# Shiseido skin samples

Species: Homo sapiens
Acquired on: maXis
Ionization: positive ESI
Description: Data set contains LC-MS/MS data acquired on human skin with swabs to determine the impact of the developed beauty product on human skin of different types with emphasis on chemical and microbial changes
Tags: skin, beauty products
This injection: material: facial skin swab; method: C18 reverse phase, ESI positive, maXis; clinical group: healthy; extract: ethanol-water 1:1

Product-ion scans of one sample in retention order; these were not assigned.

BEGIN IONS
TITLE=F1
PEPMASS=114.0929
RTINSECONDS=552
111.5138 100
END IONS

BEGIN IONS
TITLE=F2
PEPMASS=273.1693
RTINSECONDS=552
163.1057 96
204.8825 100
END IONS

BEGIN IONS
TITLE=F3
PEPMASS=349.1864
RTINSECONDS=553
193.1277 10
213.0314 7
280.2030 8
284.8149 13
310.8366 9
330.9370 14
347.2032 12
347.2925 14
349.1894 100
END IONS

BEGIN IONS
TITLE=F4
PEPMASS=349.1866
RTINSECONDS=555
120.0066 6
135.9786 5
247.1189 5
285.8096 5
347.1430 6
349.1887 100
END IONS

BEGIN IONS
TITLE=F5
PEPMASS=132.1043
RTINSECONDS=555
86.0953 100
99.9756 4
118.9718 22
121.0217 33
132.1046 75
END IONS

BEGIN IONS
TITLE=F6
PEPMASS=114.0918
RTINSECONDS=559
113.0687 17
113.1119 14
114.0902 100
END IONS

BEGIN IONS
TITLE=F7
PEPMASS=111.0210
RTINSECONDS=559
92.9472 100
END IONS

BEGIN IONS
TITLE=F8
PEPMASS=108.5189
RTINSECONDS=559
75.6807 17
99.5212 100
END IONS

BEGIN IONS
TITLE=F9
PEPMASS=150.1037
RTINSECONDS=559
109.0763 24
150.1009 100
END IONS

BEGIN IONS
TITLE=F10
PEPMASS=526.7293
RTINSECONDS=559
149.0431 13
158.9606 14
176.0313 17
190.9025 100
191.9017 15
192.8998 14
290.8305 13
344.7694 22
352.8117 18
449.3703 13
END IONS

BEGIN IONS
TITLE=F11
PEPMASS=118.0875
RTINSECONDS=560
118.0872 100
END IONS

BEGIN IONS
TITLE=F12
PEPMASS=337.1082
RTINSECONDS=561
80.9508 94
125.0174 79
197.1171 73
206.9003 59
254.9414 18
295.1675 95
321.1898 58
334.9901 54
335.1732 100
END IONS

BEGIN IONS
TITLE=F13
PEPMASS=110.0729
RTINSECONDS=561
88.0019 26
110.0695 100
END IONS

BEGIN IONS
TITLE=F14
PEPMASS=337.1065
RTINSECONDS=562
162.1259 16
190.8987 7
277.1048 7
315.0440 17
335.2157 27
335.2929 16
337.1030 100
END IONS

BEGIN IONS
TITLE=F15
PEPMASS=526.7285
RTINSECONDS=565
82.9442 27
175.0314 16
190.9064 100
192.0394 21
208.9153 31
222.8415 18
302.0817 23
322.9744 24
342.7877 19
357.9862 17
END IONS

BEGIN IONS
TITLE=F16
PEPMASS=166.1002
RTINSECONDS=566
149.0937 100
150.0550 90
END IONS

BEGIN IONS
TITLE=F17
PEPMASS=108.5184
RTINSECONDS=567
108.0797 100
END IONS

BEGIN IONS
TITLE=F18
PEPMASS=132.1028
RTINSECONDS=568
86.0948 39
86.1080 41
111.0201 38
112.0237 53
115.9648 27
132.1066 100
END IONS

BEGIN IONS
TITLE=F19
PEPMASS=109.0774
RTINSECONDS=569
109.0761 100
END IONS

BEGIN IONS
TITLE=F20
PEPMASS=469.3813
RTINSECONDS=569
115.9688 11
125.0840 11
287.1767 10
306.2431 9
312.9443 11
334.1585 8
447.9845 7
467.3272 7
467.3676 7
469.3823 100
END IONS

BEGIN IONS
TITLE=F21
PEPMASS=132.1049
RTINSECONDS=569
92.0494 43
111.0165 39
119.9518 40
132.1031 100
END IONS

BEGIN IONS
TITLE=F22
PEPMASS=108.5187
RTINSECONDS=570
108.0554 70
108.5234 100
END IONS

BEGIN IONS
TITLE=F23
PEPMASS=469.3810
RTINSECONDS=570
122.9824 17
132.0977 18
258.8893 17
287.1830 24
301.1395 14
321.1703 16
326.8014 21
401.1409 14
422.9704 22
469.3799 100
END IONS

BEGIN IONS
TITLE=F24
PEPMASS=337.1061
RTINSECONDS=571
151.0969 88
158.0520 55
190.9042 84
202.0706 75
224.1471 80
270.9772 60
335.1461 100
END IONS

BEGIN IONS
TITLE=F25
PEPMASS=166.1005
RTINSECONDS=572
124.0837 18
125.0835 22
126.0892 16
166.1009 100
END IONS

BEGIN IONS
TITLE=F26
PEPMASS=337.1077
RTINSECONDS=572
224.9513 12
320.2811 17
335.2328 9
337.1028 100
END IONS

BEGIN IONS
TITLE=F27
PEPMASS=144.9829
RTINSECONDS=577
121.9666 100
144.9826 69
END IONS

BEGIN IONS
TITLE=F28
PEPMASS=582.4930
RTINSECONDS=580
104.0713 6
112.0746 3
164.9195 5
206.9995 4
238.1640 4
318.0590 4
334.2736 15
377.9642 4
441.0406 4
582.4880 100
END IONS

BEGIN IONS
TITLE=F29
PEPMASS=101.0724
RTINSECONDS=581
82.9367 4
101.0723 100
END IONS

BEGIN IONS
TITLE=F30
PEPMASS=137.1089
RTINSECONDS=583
136.1028 13
137.1090 100
END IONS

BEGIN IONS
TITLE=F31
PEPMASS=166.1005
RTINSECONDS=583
124.0890 20
125.0856 20
166.1010 100
END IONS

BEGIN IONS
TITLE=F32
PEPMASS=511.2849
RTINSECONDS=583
142.9397 100
216.9304 11
220.0392 13
283.2944 12
345.1737 11
451.2289 12
473.8332 11
493.4221 12
509.5035 26
511.2841 22
END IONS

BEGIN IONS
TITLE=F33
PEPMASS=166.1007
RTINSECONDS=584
125.0946 26
126.0664 21
148.0876 13
166.0985 100
END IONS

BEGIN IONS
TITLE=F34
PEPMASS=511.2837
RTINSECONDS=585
90.9793 31
142.9380 100
143.9360 25
144.9310 43
160.9521 39
243.2534 24
472.8065 24
508.8221 34
509.5522 26
511.2784 47
END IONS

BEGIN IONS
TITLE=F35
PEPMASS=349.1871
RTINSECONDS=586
217.1420 28
219.0997 58
236.9277 99
272.1412 92
303.1919 70
331.0968 98
333.2039 56
347.1285 100
END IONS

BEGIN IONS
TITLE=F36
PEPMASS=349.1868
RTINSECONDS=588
162.9089 21
226.2217 19
330.2214 16
347.1305 4
349.1853 100
END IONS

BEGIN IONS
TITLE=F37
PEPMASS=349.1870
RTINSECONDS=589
80.9426 93
96.9225 87
211.0199 100
278.8727 40
299.1202 51
END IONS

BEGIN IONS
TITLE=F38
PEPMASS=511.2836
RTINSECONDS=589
82.9444 21
133.9892 27
142.9377 100
160.9637 28
216.9256 17
218.9174 16
256.0908 18
300.9147 19
509.4926 17
511.2866 22
END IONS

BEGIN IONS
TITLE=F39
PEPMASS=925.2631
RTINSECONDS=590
256.9686 10
303.0262 12
355.0710 27
359.0291 16
371.1003 23
429.0988 15
565.9809 13
790.0059 13
922.0130 100
923.0231 39
END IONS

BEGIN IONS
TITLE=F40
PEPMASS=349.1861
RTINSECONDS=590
80.9478 8
99.1148 12
222.9712 11
231.1067 11
304.9995 5
347.2055 9
349.1875 100
END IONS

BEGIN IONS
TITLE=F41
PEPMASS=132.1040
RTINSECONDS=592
86.0973 16
86.1073 22
87.1019 25
101.9500 19
109.0168 30
111.0194 34
132.1037 100
END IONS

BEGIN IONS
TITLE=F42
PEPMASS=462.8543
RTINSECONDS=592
158.9651 100
206.9065 32
226.9528 26
238.1775 21
259.1375 27
274.1401 20
294.9379 32
350.2377 18
378.2448 26
434.8328 21
END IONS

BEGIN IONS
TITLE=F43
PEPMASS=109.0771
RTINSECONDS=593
109.0776 100
END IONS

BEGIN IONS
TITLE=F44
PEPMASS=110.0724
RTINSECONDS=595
99.5105 25
110.0697 100
END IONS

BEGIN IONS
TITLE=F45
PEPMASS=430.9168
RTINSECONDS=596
158.9659 17
226.9514 100
227.9562 17
242.8393 26
294.9680 18
295.0893 18
296.8587 20
315.9927 29
362.9247 24
429.3172 31
END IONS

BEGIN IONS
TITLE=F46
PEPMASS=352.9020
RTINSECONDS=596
134.0276 31
147.0931 24
158.9651 23
183.0551 23
216.9234 100
226.9544 52
227.0109 41
308.9110 20
314.1744 24
351.1821 18
END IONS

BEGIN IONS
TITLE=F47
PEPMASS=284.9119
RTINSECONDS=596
80.9493 19
158.9738 12
176.9728 11
216.9221 100
218.9325 30
228.8947 11
240.9149 27
253.9100 12
279.9862 5
283.1530 21
END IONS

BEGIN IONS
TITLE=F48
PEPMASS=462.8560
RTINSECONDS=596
154.9868 39
158.9637 28
190.9110 22
216.9249 22
226.9502 100
227.9555 19
262.8617 24
270.9720 23
342.8285 18
358.9280 24
END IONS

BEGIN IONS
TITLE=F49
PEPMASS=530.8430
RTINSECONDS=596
158.9662 35
161.0220 12
170.0315 19
216.9199 28
226.9527 100
312.7984 12
346.7879 17
364.1861 15
511.2899 21
512.3535 17
END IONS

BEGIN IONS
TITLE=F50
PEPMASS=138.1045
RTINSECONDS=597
96.0722 5
138.1013 100
END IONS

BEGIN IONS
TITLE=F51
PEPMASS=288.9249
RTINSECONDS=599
193.8583 33
208.9051 32
214.9142 31
248.9092 32
252.8931 45
265.9205 100
266.9140 90
283.9247 36
284.9156 66
286.9252 32
END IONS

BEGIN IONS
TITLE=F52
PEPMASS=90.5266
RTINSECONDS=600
79.0186 90
88.0239 100
88.0468 12
END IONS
